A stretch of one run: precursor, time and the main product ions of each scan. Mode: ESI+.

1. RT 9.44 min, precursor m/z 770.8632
226.9510	1.00,
362.9270	0.47,
430.9170	0.29,
429.2971	0.18,
184.0762	0.17,
562.3146	0.17,
641.8647	0.16,
193.1640	0.16,
527.3307	0.15,
239.9514	0.14,
429.2559	0.14,
425.2984	0.13,
524.8246	0.13,
296.9536	0.12

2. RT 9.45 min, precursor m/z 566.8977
226.9508	1.00,
362.9266	0.37,
294.9376	0.31,
158.9633	0.23,
207.1294	0.14,
295.9492	0.14,
173.0754	0.14,
227.2619	0.14,
227.9559	0.13,
292.9066	0.13,
450.9979	0.13,
228.9572	0.13,
417.3363	0.12,
211.1096	0.12

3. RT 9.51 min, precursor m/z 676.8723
200.9511	1.00,
336.9276	0.80,
226.9594	0.21,
556.8283	0.19,
137.0044	0.18,
474.9322	0.18,
135.0050	0.17,
619.4681	0.17,
404.8989	0.16,
514.8812	0.16,
557.8337	0.16,
333.8866	0.15,
378.9002	0.15,
674.4340	0.15

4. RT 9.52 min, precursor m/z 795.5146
184.0740	1.00,
226.9593	0.28,
517.2792	0.27,
362.9325	0.17,
250.1850	0.17,
737.4948	0.17,
145.0513	0.16,
385.3121	0.15,
259.9070	0.15,
738.5149	0.14,
320.8671	0.14,
352.9341	0.14,
447.8885	0.14,
185.0790	0.13

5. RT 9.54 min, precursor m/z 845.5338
845.5221	1.00,
226.9530	0.21,
158.9608	0.16,
498.9032	0.15,
213.1525	0.14,
608.9030	0.14,
624.8702	0.14,
430.9174	0.13,
572.8617	0.13,
515.9606	0.13,
543.2963	0.13,
665.8041	0.13,
738.7236	0.13,
300.8783	0.13

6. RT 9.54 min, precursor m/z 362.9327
193.1604	1.00,
158.9639	0.74,
179.1492	0.45,
233.2222	0.42,
287.2386	0.39,
361.1932	0.39,
100.9362	0.38,
191.1587	0.38,
90.9820	0.37,
232.0536	0.37,
122.9782	0.35,
247.2090	0.34,
242.0544	0.33,
123.0783	0.33

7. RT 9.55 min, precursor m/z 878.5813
184.0744	1.00,
540.8970	0.42,
226.9520	0.28,
158.9580	0.24,
474.9318	0.23,
608.8784	0.22,
200.9514	0.17,
216.9201	0.16,
472.9055	0.16,
336.9275	0.16,
185.0790	0.15,
135.0499	0.14,
230.1446	0.14,
235.1287	0.14

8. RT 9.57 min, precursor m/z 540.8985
200.9512	1.00,
310.3167	0.13,
202.9852	0.13,
305.1637	0.13,
223.0983	0.12,
375.2286	0.12,
158.9584	0.12,
306.9149	0.11,
134.9875	0.11,
270.9818	0.11,
298.9035	0.11,
174.9546	0.10,
185.0871	0.10,
135.0176	0.09

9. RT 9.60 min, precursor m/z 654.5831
226.9471	1.00,
243.9442	0.96,
652.5319	0.91,
481.3603	0.78,
608.7864	0.75,
375.1793	0.73,
267.2669	0.71,
620.9161	0.71,
200.9455	0.69,
284.9703	0.69,
174.9489	0.67,
111.0826	0.66,
323.1417	0.64,
339.2735	0.62

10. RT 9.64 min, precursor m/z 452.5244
452.5219	1.00,
301.1523	0.15,
158.9675	0.14,
256.3007	0.13,
450.3014	0.12,
413.2701	0.11,
371.1587	0.10,
449.7906	0.10,
230.9190	0.09,
322.8633	0.08,
246.1098	0.08,
362.8512	0.07,
421.7147	0.07,
425.3271	0.07

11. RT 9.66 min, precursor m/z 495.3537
158.9633	1.00,
495.3503	0.41,
226.9528	0.31,
111.1162	0.18,
134.9962	0.17,
167.0777	0.17,
493.3149	0.16,
338.2141	0.15,
357.1339	0.14,
223.9201	0.13,
294.9401	0.13,
334.8808	0.13,
353.2257	0.13,
363.1275	0.13

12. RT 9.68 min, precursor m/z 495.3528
158.9663	1.00,
226.9491	0.64,
240.0987	0.33,
150.1354	0.21,
288.0355	0.21,
174.9575	0.20,
342.8740	0.20,
356.9039	0.20,
251.1259	0.19,
247.1561	0.18,
156.9874	0.18,
377.1900	0.18,
310.9414	0.17,
429.3041	0.17

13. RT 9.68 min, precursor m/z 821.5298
821.5200	1.00,
159.0047	0.12,
519.3142	0.12,
697.6823	0.12,
297.1380	0.11,
472.9221	0.11,
543.2937	0.10,
184.0781	0.10,
216.9438	0.10,
226.9564	0.10,
446.8690	0.10,
129.9918	0.09,
691.5664	0.09,
158.9605	0.09

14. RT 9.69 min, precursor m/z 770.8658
226.9537	1.00,
158.9647	0.45,
430.9140	0.41,
362.9318	0.32,
294.9343	0.21,
431.9348	0.18,
184.0778	0.17,
579.9578	0.16,
247.9295	0.15,
659.1561	0.15,
703.3763	0.14,
536.7994	0.14,
129.9873	0.13,
702.8275	0.13

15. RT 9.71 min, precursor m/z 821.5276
821.5173	1.00,
158.9642	0.23,
226.9526	0.23,
489.8955	0.16,
624.3236	0.12,
634.5191	0.12,
303.1171	0.11,
617.4356	0.11,
396.8713	0.11,
509.2578	0.11,
543.3098	0.10,
819.6085	0.10,
507.4136	0.10,
354.8961	0.10

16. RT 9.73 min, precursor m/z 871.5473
871.5356	1.00,
226.9543	0.44,
200.9608	0.43,
260.9048	0.24,
745.7444	0.23,
441.3029	0.23,
243.9466	0.23,
721.7237	0.23,
869.9608	0.21,
472.9081	0.20,
336.9265	0.19,
531.1373	0.19,
608.7847	0.19,
162.1112	0.19

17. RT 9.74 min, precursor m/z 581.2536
443.2885	1.00,
158.9614	0.68,
352.8281	0.55,
402.8628	0.55,
106.9474	0.52,
315.3323	0.52,
399.8964	0.47,
312.8810	0.46,
330.8782	0.45,
107.9665	0.44,
521.2017	0.44,
200.9498	0.43,
551.1968	0.42,
244.9797	0.41

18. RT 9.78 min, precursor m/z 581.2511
200.9554	1.00,
579.3489	0.82,
226.9536	0.77,
469.2883	0.56,
353.2655	0.55,
430.8674	0.52,
242.9126	0.49,
308.9087	0.48,
446.2751	0.47,
240.8913	0.46,
444.2910	0.46,
568.3354	0.46,
380.8739	0.45,
240.9130	0.45

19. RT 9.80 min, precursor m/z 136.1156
121.0887	1.00,
120.0815	0.55,
106.0668	0.34,
136.1119	0.31,
134.0978	0.13,
119.0643	0.11,
122.0903	0.10,
93.0682	0.09,
92.0561	0.07,
118.0572	0.07,
94.0691	0.06,
107.0746	0.06,
130.1096	0.04,
104.0489	0.04

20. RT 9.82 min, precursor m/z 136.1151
121.0891	1.00,
136.1118	0.90,
120.0815	0.69,
106.0657	0.35,
107.0722	0.18,
118.0622	0.17,
134.0970	0.17,
103.0547	0.16,
94.0660	0.14,
95.0911	0.11,
104.0515	0.11,
108.0815	0.11,
122.0953	0.11,
117.0502	0.09

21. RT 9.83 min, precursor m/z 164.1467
135.1041	1.00,
134.0961	0.54,
148.1156	0.27,
136.1109	0.24,
149.1225	0.24,
133.0775	0.18,
124.0749	0.16,
120.0850	0.14,
106.0664	0.14,
115.0543	0.13,
150.1243	0.13,
162.1265	0.13,
121.0888	0.13,
108.0783	0.13

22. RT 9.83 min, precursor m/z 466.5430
466.5383	1.00,
162.9410	0.18,
464.3030	0.12,
464.5154	0.12,
127.1439	0.10,
243.2929	0.10,
158.9594	0.09,
214.2639	0.09,
330.8857	0.09,
312.3288	0.08,
241.2655	0.08,
129.9803	0.07,
230.0510	0.07,
448.2453	0.07

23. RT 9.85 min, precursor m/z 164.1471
134.0974	1.00,
135.1035	0.84,
149.1219	0.56,
120.0820	0.27,
136.1058	0.25,
148.1152	0.24,
137.1185	0.16,
117.0524	0.15,
105.0624	0.15,
121.0879	0.15,
123.0904	0.14,
119.0710	0.13,
137.0439	0.12,
133.0890	0.12

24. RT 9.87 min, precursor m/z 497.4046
158.9656	1.00,
226.9534	0.99,
227.9526	0.11,
224.9787	0.08,
359.1453	0.08,
90.9760	0.08,
145.0201	0.08,
495.2664	0.08,
200.9636	0.07,
228.9693	0.07,
230.9305	0.07,
192.0784	0.07,
495.5499	0.07,
453.3469	0.07

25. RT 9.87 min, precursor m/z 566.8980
226.9516	1.00,
158.9634	0.70,
227.9549	0.13,
564.8418	0.09,
129.9875	0.07,
380.1923	0.07,
509.2666	0.07,
329.1694	0.07,
135.0550	0.06,
159.9707	0.06,
466.3674	0.06,
480.8109	0.05,
226.8842	0.05,
235.0990	0.05

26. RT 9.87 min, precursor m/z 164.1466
134.0972	1.00,
135.1051	0.80,
120.0817	0.42,
149.1168	0.35,
136.1055	0.23,
148.1111	0.23,
119.0637	0.16,
106.0657	0.16,
93.0550	0.15,
117.9740	0.14,
91.0521	0.14,
122.0816	0.13,
131.0698	0.13,
162.1346	0.12

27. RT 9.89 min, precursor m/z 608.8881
200.9538	1.00,
336.9262	0.24,
135.0040	0.17,
294.9398	0.16,
573.3297	0.16,
379.9201	0.15,
226.9523	0.15,
270.9769	0.15,
230.9276	0.14,
158.9668	0.13,
172.9758	0.13,
330.9949	0.13,
605.8485	0.13,
404.9093	0.13

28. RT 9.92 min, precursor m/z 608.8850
200.9525	1.00,
134.9999	0.20,
226.9495	0.17,
270.9814	0.12,
109.1024	0.11,
606.8156	0.11,
607.3678	0.11,
336.9281	0.11,
268.9269	0.11,
488.8618	0.09,
267.8807	0.09,
350.8710	0.09,
606.4346	0.09,
401.0423	0.09

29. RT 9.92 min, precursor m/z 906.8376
430.9048	1.00,
362.9249	0.41,
226.9521	0.36,
498.9077	0.27,
499.8950	0.27,
566.8929	0.22,
823.5724	0.19,
705.2903	0.16,
775.1072	0.14,
465.3377	0.13,
475.3336	0.13,
561.2867	0.13,
654.1094	0.13,
227.9522	0.12

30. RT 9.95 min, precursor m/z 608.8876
200.9513	1.00,
336.9278	0.29,
135.0038	0.18,
378.9143	0.18,
270.9758	0.16,
142.9702	0.14,
226.9452	0.13,
198.9502	0.12,
277.1783	0.12,
129.9890	0.11,
255.2263	0.11,
227.9482	0.11,
379.9105	0.11,
419.1695	0.11

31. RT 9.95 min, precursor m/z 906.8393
430.9173	1.00,
226.9500	0.49,
498.9045	0.40,
158.9641	0.32,
362.9286	0.29,
566.8874	0.23,
634.8489	0.14,
737.2401	0.13,
499.2574	0.13,
614.7542	0.12,
552.8228	0.10,
692.7730	0.10,
700.8317	0.10,
398.2059	0.10

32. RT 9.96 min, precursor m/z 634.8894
226.9528	1.00,
158.9630	0.25,
294.9357	0.11,
597.3835	0.08,
230.9243	0.07,
631.3330	0.07,
409.8842	0.07,
297.2339	0.07,
362.9218	0.06,
164.9184	0.06,
210.0608	0.06,
227.0515	0.05,
567.0324	0.05,
90.9778	0.05

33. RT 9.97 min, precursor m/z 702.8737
226.9516	1.00,
294.9356	0.20,
362.9232	0.19,
158.9658	0.18,
227.9485	0.13,
446.3053	0.08,
295.9384	0.07,
499.7975	0.07,
354.8277	0.06,
291.8647	0.06,
361.2104	0.06,
699.4915	0.06,
553.4287	0.06,
433.9347	0.06

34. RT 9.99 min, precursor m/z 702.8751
226.9527	1.00,
362.9260	0.32,
294.9402	0.31,
158.9671	0.23,
430.9070	0.20,
227.9605	0.15,
216.9236	0.11,
295.9492	0.11,
466.5410	0.11,
193.0863	0.09,
200.9550	0.09,
432.9370	0.09,
265.9565	0.08,
390.9029	0.08

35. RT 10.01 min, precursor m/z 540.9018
200.9517	1.00,
135.0043	0.18,
160.9663	0.13,
438.7756	0.10,
538.6180	0.10,
202.9494	0.09,
227.9460	0.09,
539.3914	0.09,
226.9466	0.09,
204.0680	0.08,
267.9645	0.08,
132.9932	0.08,
281.2943	0.08,
201.9611	0.07

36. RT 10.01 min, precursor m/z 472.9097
200.9511	1.00,
135.0052	0.56,
137.1122	0.17,
137.0097	0.16,
200.0566	0.16,
197.9790	0.15,
470.3695	0.14,
471.2159	0.13,
132.9863	0.13,
202.9891	0.13,
305.1583	0.12,
230.2424	0.12,
271.1142	0.12,
269.1320	0.11

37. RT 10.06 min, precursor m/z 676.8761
200.9536	1.00,
226.9537	0.42,
270.9774	0.32,
336.9285	0.31,
265.9579	0.21,
135.0044	0.21,
404.9021	0.20,
129.9878	0.16,
362.9298	0.15,
674.3782	0.15,
469.2309	0.14,
160.9815	0.14,
271.0291	0.13,
310.9182	0.13

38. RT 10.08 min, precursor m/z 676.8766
200.9531	1.00,
226.9501	0.71,
336.9278	0.54,
158.9627	0.29,
404.9159	0.29,
539.3271	0.22,
243.9389	0.22,
337.9311	0.22,
536.8296	0.21,
569.2553	0.20,
107.9672	0.20,
514.8804	0.20,
431.9368	0.19,
504.8760	0.19

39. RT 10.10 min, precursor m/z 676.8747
200.9537	1.00,
336.9303	0.71,
226.9520	0.20,
294.9443	0.17,
135.0077	0.17,
606.9141	0.17,
315.1470	0.16,
321.1603	0.16,
570.8799	0.16,
298.9327	0.15,
547.8552	0.15,
669.8759	0.15,
259.1221	0.14,
359.1988	0.14

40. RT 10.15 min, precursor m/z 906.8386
430.9142	1.00,
226.9533	0.74,
362.9282	0.39,
498.9010	0.32,
158.9643	0.23,
499.9095	0.23,
200.9509	0.22,
294.9371	0.19,
472.8850	0.19,
670.8136	0.19,
566.8950	0.18,
441.3181	0.17,
728.8511	0.16,
363.9266	0.15

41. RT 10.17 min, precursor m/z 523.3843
398.8724	1.00,
135.0043	0.91,
140.9676	0.77,
253.8756	0.76,
521.3956	0.71,
252.8728	0.69,
362.8589	0.69,
521.3428	0.69,
158.9601	0.66,
237.1451	0.66,
211.9928	0.64,
230.9222	0.64,
521.2656	0.64,
521.3110	0.64

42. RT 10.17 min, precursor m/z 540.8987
200.9536	1.00,
135.0041	0.30,
226.9567	0.18,
453.8391	0.15,
311.2970	0.14,
336.9300	0.13,
129.9848	0.12,
133.0850	0.12,
179.0701	0.12,
386.2626	0.12,
209.0533	0.11,
493.1257	0.11,
268.9948	0.11,
277.1406	0.11

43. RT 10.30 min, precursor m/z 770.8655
226.9524	1.00,
362.9244	0.63,
430.9113	0.41,
158.9659	0.20,
184.0726	0.18,
294.9366	0.17,
227.9678	0.11,
450.8842	0.11,
646.4896	0.10,
362.9837	0.09,
135.0042	0.09,
132.0743	0.09,
413.2531	0.09,
261.1889	0.08

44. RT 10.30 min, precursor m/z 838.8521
226.9500	1.00,
430.9150	0.85,
362.9285	0.49,
294.9370	0.29,
158.9657	0.18,
498.8939	0.15,
566.8840	0.13,
326.9095	0.12,
295.9392	0.11,
227.9527	0.11,
547.9008	0.11,
161.1454	0.10,
200.9506	0.10,
449.9592	0.10

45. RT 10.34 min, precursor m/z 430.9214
158.9651	1.00,
226.9503	0.20,
371.2528	0.12,
429.3177	0.12,
90.9768	0.11,
153.0904	0.10,
188.1536	0.10,
184.8948	0.10,
161.0184	0.09,
158.0723	0.09,
233.0975	0.09,
160.0879	0.09,
159.9657	0.08,
192.1052	0.06

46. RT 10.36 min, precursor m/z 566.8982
226.9514	1.00,
158.9646	0.56,
227.9552	0.12,
362.9337	0.08,
159.9697	0.07,
439.1736	0.06,
161.0235	0.06,
499.3211	0.06,
295.9724	0.05,
433.2050	0.05,
484.8893	0.05,
247.9292	0.05,
120.9929	0.05,
366.8983	0.05

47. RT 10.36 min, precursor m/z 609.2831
200.9527	1.00,
268.9445	0.21,
135.0026	0.20,
336.9316	0.18,
226.9493	0.17,
471.3387	0.16,
132.9673	0.13,
337.9313	0.11,
607.3570	0.10,
478.9172	0.10,
251.1295	0.09,
398.8864	0.09,
404.9362	0.09,
459.3355	0.09

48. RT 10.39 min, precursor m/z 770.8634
362.9270	1.00,
226.9520	0.76,
430.9149	0.41,
158.9671	0.29,
184.0740	0.20,
294.9393	0.17,
216.9286	0.13,
363.9371	0.13,
132.9878	0.12,
587.4980	0.12,
369.8696	0.12,
327.9018	0.12,
454.8248	0.11,
630.7717	0.11

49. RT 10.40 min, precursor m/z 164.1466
135.1035	1.00,
134.0971	0.68,
149.1207	0.30,
120.0807	0.26,
107.0727	0.22,
106.0611	0.15,
130.0637	0.11,
136.1111	0.11,
94.0688	0.10,
121.0931	0.09,
117.0540	0.08,
108.0806	0.08,
118.0617	0.08,
119.0694	0.07

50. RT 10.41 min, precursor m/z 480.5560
480.5489	1.00,
251.0874	0.20,
242.2980	0.20,
197.9743	0.18,
158.9637	0.17,
414.2289	0.17,
243.2872	0.16,
436.2364	0.16,
162.9458	0.15,
229.2719	0.15,
287.1496	0.15,
142.9534	0.15,
293.1464	0.14,
200.9536	0.14

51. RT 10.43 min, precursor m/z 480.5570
480.5507	1.00,
158.9744	0.09,
195.1069	0.08,
230.9271	0.08,
446.4225	0.07,
217.0841	0.07,
135.0406	0.07,
208.9400	0.07,
232.9365	0.07,
256.2964	0.07,
189.0282	0.07,
343.2310	0.07,
135.0036	0.06,
242.2803	0.06

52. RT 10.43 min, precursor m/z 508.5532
325.8871	1.00,
107.9645	0.81,
477.2808	0.75,
371.1715	0.69,
265.1265	0.68,
158.9794	0.64,
417.2658	0.56,
251.0537	0.53,
504.3766	0.52,
129.9848	0.49,
257.1446	0.43,
366.9401	0.43,
302.9565	0.39,
492.8713	0.39

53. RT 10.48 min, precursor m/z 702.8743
226.9514	1.00,
362.9279	0.36,
294.9393	0.24,
158.9684	0.12,
227.9544	0.08,
431.9130	0.07,
458.8979	0.07,
430.9103	0.06,
228.9571	0.06,
314.3166	0.06,
695.8030	0.05,
365.0758	0.05,
382.9174	0.05,
538.8221	0.05

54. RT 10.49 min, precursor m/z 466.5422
135.0043	1.00,
464.3205	0.34,
270.3344	0.33,
214.2587	0.31,
419.2332	0.31,
421.2037	0.27,
430.1425	0.26,
158.9663	0.25,
163.0711	0.23,
406.2028	0.22,
235.9480	0.21,
276.9415	0.21,
322.1447	0.21,
259.1120	0.21

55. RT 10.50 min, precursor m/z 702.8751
226.9534	1.00,
362.9255	0.31,
227.9518	0.13,
158.9660	0.09,
363.9295	0.09,
430.9225	0.09,
294.9421	0.08,
474.8858	0.07,
646.5093	0.06,
431.9073	0.05,
135.0042	0.05,
315.0793	0.05,
207.1353	0.05,
383.2096	0.05

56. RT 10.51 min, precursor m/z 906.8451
430.9127	1.00,
362.9280	0.62,
498.9019	0.59,
158.9661	0.50,
226.9509	0.43,
566.8776	0.34,
174.9369	0.17,
645.5201	0.17,
422.9211	0.16,
753.2830	0.16,
738.7966	0.15,
483.0261	0.15,
265.9610	0.14,
410.2118	0.14

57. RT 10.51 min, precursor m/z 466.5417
401.2184	1.00,
129.9931	0.98,
242.2937	0.97,
158.9712	0.95,
181.0782	0.83,
292.2532	0.79,
464.3112	0.76,
232.0605	0.74,
148.0847	0.73,
107.9629	0.68,
406.2511	0.68,
359.2057	0.65,
193.0920	0.64,
264.9688	0.64

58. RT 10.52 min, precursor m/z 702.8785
226.9514	1.00,
362.9248	0.21,
294.9440	0.15,
430.9091	0.09,
160.9665	0.08,
363.9255	0.07,
500.8864	0.07,
342.8979	0.06,
347.1786	0.06,
361.2426	0.06,
301.2151	0.06,
577.5333	0.06,
692.8265	0.06,
158.9635	0.06

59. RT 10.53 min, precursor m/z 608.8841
336.9302	1.00,
200.9526	0.79,
226.9499	0.60,
265.9604	0.31,
406.9616	0.28,
472.9006	0.26,
607.3637	0.23,
404.9224	0.21,
605.4201	0.19,
401.9305	0.17,
270.9711	0.17,
202.9893	0.17,
266.9655	0.16,
268.9724	0.16

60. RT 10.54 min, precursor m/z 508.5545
508.5492	1.00,
226.9576	0.22,
371.1660	0.19,
122.9366	0.18,
174.9610	0.17,
237.1057	0.17,
375.1500	0.17,
129.9848	0.16,
200.9529	0.16,
256.2567	0.16,
356.8719	0.14,
270.3155	0.14,
208.9500	0.13,
449.2472	0.13

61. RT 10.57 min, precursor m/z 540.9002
200.9523	1.00,
135.0032	0.27,
136.0110	0.21,
208.1375	0.17,
130.0003	0.16,
202.9987	0.14,
479.2858	0.14,
226.9452	0.13,
277.1317	0.13,
270.9706	0.13,
158.9645	0.12,
201.9525	0.12,
431.2547	0.12,
538.5970	0.12

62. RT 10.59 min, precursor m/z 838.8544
226.9522	1.00,
430.9130	0.62,
362.9261	0.41,
498.9042	0.23,
431.9148	0.16,
200.9553	0.11,
294.9354	0.11,
228.9516	0.11,
227.9736	0.10,
425.2023	0.08,
391.0435	0.08,
514.8898	0.07,
703.5021	0.07,
227.9489	0.07

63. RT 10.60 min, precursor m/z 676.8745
200.9521	1.00,
268.9357	0.34,
226.9485	0.33,
336.9250	0.30,
404.9179	0.23,
270.9779	0.22,
158.9630	0.17,
504.8865	0.15,
474.1904	0.15,
424.9520	0.14,
291.2562	0.14,
321.8580	0.13,
407.0643	0.13,
582.8891	0.12

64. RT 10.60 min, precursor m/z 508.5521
371.1592	1.00,
129.9917	0.68,
467.8498	0.66,
470.8507	0.64,
479.4923	0.60,
439.2612	0.56,
162.9442	0.54,
272.9082	0.54,
158.9669	0.53,
258.2852	0.53,
443.3458	0.53,
312.0439	0.52,
506.3370	0.50,
460.3128	0.49

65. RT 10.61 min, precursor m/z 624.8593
226.9512	1.00,
158.9639	0.32,
465.3092	0.23,
294.9374	0.22,
135.0049	0.21,
200.9517	0.21,
228.9565	0.21,
299.0962	0.20,
129.9871	0.18,
282.9639	0.18,
371.8630	0.18,
311.2928	0.18,
502.8583	0.18,
217.9413	0.18

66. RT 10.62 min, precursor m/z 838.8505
430.9136	1.00,
362.9221	0.88,
498.9003	0.59,
226.9527	0.42,
431.9221	0.25,
294.9404	0.20,
158.9680	0.19,
432.9194	0.18,
566.8891	0.14,
590.8734	0.11,
336.9116	0.10,
634.8686	0.10,
834.7822	0.10,
227.9489	0.09

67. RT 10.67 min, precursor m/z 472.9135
200.9515	1.00,
226.9541	0.32,
471.3306	0.29,
202.9960	0.23,
268.9354	0.17,
265.9704	0.16,
270.9792	0.16,
339.1625	0.15,
134.9993	0.15,
285.1316	0.14,
158.9547	0.13,
337.0254	0.13,
129.9897	0.13,
267.0685	0.13

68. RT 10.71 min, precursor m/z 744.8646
472.8989	1.00,
336.9243	0.51,
540.8903	0.40,
200.9518	0.40,
474.9377	0.32,
406.9710	0.27,
430.9151	0.26,
270.9828	0.26,
226.9518	0.25,
469.9263	0.23,
608.8730	0.23,
404.9045	0.22,
410.1489	0.18,
184.0700	0.17

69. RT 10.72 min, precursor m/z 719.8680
226.9530	1.00,
158.9682	0.62,
200.9576	0.27,
307.0886	0.23,
480.5595	0.22,
270.9753	0.22,
514.8841	0.22,
243.9347	0.21,
294.9284	0.21,
362.9307	0.20,
319.7826	0.19,
427.8565	0.19,
352.9135	0.18,
717.4899	0.18

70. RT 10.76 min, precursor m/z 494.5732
492.5544	1.00,
243.2794	0.74,
357.1411	0.59,
427.8377	0.57,
179.0723	0.54,
407.3141	0.52,
226.9528	0.49,
200.9493	0.48,
158.9648	0.46,
336.9341	0.45,
385.1711	0.45,
296.9702	0.43,
374.2971	0.42,
459.8058	0.42

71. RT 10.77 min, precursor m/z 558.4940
226.9471	1.00,
298.9204	0.70,
158.9661	0.64,
555.3834	0.55,
349.2532	0.49,
128.9503	0.48,
311.9286	0.45,
418.8416	0.42,
366.8952	0.41,
242.0332	0.40,
216.9257	0.38,
200.9580	0.38,
294.9330	0.34,
556.4533	0.32

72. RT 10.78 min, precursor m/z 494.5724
226.9554	1.00,
340.1190	0.78,
460.5435	0.76,
90.9759	0.69,
182.1074	0.69,
270.3160	0.63,
492.1959	0.62,
158.9677	0.60,
381.3017	0.60,
491.2250	0.56,
247.0244	0.55,
242.2812	0.49,
279.1574	0.49,
293.1886	0.49

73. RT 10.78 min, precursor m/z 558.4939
226.9471	1.00,
216.9245	0.93,
200.9538	0.73,
135.0060	0.62,
201.9630	0.57,
162.9486	0.47,
158.9633	0.43,
288.9140	0.43,
197.1193	0.43,
140.1412	0.42,
329.2298	0.41,
398.8723	0.41,
510.4243	0.40,
404.3185	0.38

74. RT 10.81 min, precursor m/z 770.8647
226.9501	1.00,
362.9245	0.44,
430.9133	0.42,
158.9643	0.30,
294.9390	0.23,
431.9212	0.12,
408.8922	0.09,
159.9617	0.08,
498.8943	0.08,
190.9233	0.07,
216.9107	0.07,
227.9545	0.07,
90.9756	0.07,
414.9874	0.07

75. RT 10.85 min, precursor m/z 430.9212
158.9648	1.00,
226.9538	0.31,
90.9761	0.19,
123.0443	0.12,
227.0189	0.11,
217.0525	0.11,
228.9502	0.09,
150.1273	0.09,
363.1653	0.09,
158.9999	0.09,
312.2979	0.09,
429.3146	0.09,
187.0503	0.08,
363.2336	0.08

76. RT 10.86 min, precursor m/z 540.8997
200.9527	1.00,
336.9288	0.68,
270.9772	0.43,
226.9554	0.24,
265.9636	0.23,
200.9796	0.20,
404.9230	0.18,
134.9990	0.17,
201.9504	0.17,
338.9244	0.15,
337.9330	0.15,
129.9856	0.14,
538.5999	0.14,
251.1364	0.14

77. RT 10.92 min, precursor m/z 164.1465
135.1045	1.00,
134.0981	0.94,
120.0830	0.35,
149.1197	0.32,
164.1486	0.26,
148.1125	0.23,
121.0856	0.18,
122.0576	0.14,
99.0958	0.12,
136.1120	0.11,
103.0613	0.11,
105.0569	0.10,
108.0872	0.10,
93.0695	0.10

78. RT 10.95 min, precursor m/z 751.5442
751.5333	1.00,
226.9519	0.23,
709.3940	0.20,
216.9137	0.17,
431.2429	0.17,
338.9594	0.16,
738.6895	0.16,
409.0977	0.15,
158.9609	0.15,
362.9096	0.15,
495.2991	0.15,
618.4264	0.13,
514.8751	0.13,
734.7624	0.13

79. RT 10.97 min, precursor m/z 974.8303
430.9221	1.00,
566.8859	0.80,
362.9225	0.65,
226.9462	0.61,
498.8899	0.46,
634.8654	0.26,
294.9259	0.23,
635.8912	0.21,
472.8874	0.19,
431.9347	0.18,
446.8943	0.18,
270.9824	0.17,
499.9021	0.17,
540.8925	0.16

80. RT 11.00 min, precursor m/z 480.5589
164.9425	1.00,
373.2296	0.91,
140.9610	0.89,
158.9656	0.89,
189.0818	0.83,
237.1153	0.75,
115.0765	0.72,
230.0135	0.64,
419.2351	0.64,
307.1719	0.48,
200.9533	0.44,
224.0999	0.39,
360.9509	0.17

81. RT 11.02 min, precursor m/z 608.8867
200.9549	1.00,
226.9484	0.27,
336.9292	0.26,
158.9675	0.18,
265.9676	0.17,
270.9778	0.16,
606.9225	0.12,
132.9848	0.12,
135.0056	0.12,
251.1985	0.10,
268.9375	0.10,
352.8958	0.10,
337.9424	0.10,
202.0953	0.10

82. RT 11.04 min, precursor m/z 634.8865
226.9528	1.00,
158.9652	0.27,
294.9366	0.11,
362.9312	0.09,
398.8819	0.04,
432.8981	0.04,
90.9805	0.04,
293.1706	0.04,
431.9090	0.04,
129.9837	0.04,
565.3321	0.04,
569.3139	0.04,
227.0072	0.04,
239.9586	0.04

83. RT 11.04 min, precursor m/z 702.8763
226.9538	1.00,
362.9279	0.27,
158.9621	0.14,
363.9251	0.13,
430.9178	0.10,
227.9572	0.08,
294.9414	0.08,
135.0072	0.05,
431.9131	0.05,
574.8022	0.05,
352.9248	0.05,
429.1465	0.05,
371.2678	0.04,
200.9534	0.04

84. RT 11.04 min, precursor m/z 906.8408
430.9149	1.00,
226.9536	0.66,
566.8882	0.55,
498.9034	0.40,
362.9280	0.36,
294.9431	0.24,
431.9181	0.21,
549.4279	0.16,
636.8820	0.16,
698.3184	0.15,
357.1472	0.13,
494.5804	0.13,
500.9137	0.13,
692.8019	0.13

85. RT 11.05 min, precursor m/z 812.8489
226.9550	1.00,
472.9075	0.42,
150.1286	0.33,
608.8870	0.33,
406.9577	0.31,
540.8841	0.31,
430.9429	0.25,
132.9937	0.22,
469.9282	0.21,
404.9146	0.21,
475.0052	0.19,
498.8788	0.19,
403.0264	0.18,
430.9284	0.18

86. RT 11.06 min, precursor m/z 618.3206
521.2264	1.00,
522.2208	0.42,
333.0663	0.25,
577.3000	0.24,
226.9562	0.24,
317.0499	0.20,
523.2247	0.19,
315.0631	0.18,
200.9557	0.18,
366.9169	0.17,
524.2086	0.17,
334.0749	0.16,
354.8981	0.16,
128.1299	0.16

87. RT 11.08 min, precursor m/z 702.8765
226.9529	1.00,
362.9256	0.24,
294.9430	0.12,
366.9161	0.10,
430.9134	0.07,
158.9628	0.07,
129.9948	0.07,
227.9546	0.06,
160.9615	0.04,
417.3705	0.04,
363.9223	0.04,
290.9662	0.04,
295.9551	0.04,
368.9049	0.04

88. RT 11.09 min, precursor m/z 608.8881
336.9317	1.00,
200.9540	0.96,
226.9552	0.54,
268.9663	0.30,
158.9661	0.29,
430.9140	0.23,
270.9782	0.22,
605.4352	0.19,
201.9530	0.18,
404.9115	0.18,
243.9391	0.17,
296.9956	0.17,
255.2320	0.16,
507.8009	0.16

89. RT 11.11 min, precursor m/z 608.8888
200.9514	1.00,
226.9521	0.27,
270.9793	0.24,
336.9343	0.18,
385.2769	0.18,
135.0043	0.17,
158.9643	0.17,
370.8885	0.15,
90.9757	0.14,
150.1302	0.14,
129.9892	0.13,
400.8520	0.13,
556.8412	0.13,
268.9751	0.13

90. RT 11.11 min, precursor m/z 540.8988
200.9510	1.00,
135.0040	0.37,
226.9484	0.25,
158.9607	0.22,
129.9892	0.15,
538.6165	0.14,
132.9855	0.13,
270.9781	0.13,
201.9672	0.13,
329.8580	0.12,
174.9492	0.12,
137.0577	0.12,
265.9592	0.12,
293.1234	0.12

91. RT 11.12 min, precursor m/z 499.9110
158.9636	1.00,
226.9508	0.45,
90.9793	0.15,
159.9663	0.13,
413.2668	0.10,
498.2672	0.08,
298.9165	0.07,
496.5744	0.07,
497.5755	0.07,
497.3613	0.06,
135.0012	0.06,
241.1292	0.06,
227.9456	0.06,
179.1090	0.06

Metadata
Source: Acropora yongei
MS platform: maXis
Preparation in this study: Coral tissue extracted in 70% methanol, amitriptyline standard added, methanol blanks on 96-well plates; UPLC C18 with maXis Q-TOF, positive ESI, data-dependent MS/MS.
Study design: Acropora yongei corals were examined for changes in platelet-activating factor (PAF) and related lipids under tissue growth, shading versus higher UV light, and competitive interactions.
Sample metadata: method: C18 UPLC, positive ESI, maXis Q-TOF; extract: 70% methanol; material: coral tissue extract
Title: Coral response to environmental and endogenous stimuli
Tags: coral, bleaching, growth, ontogeny
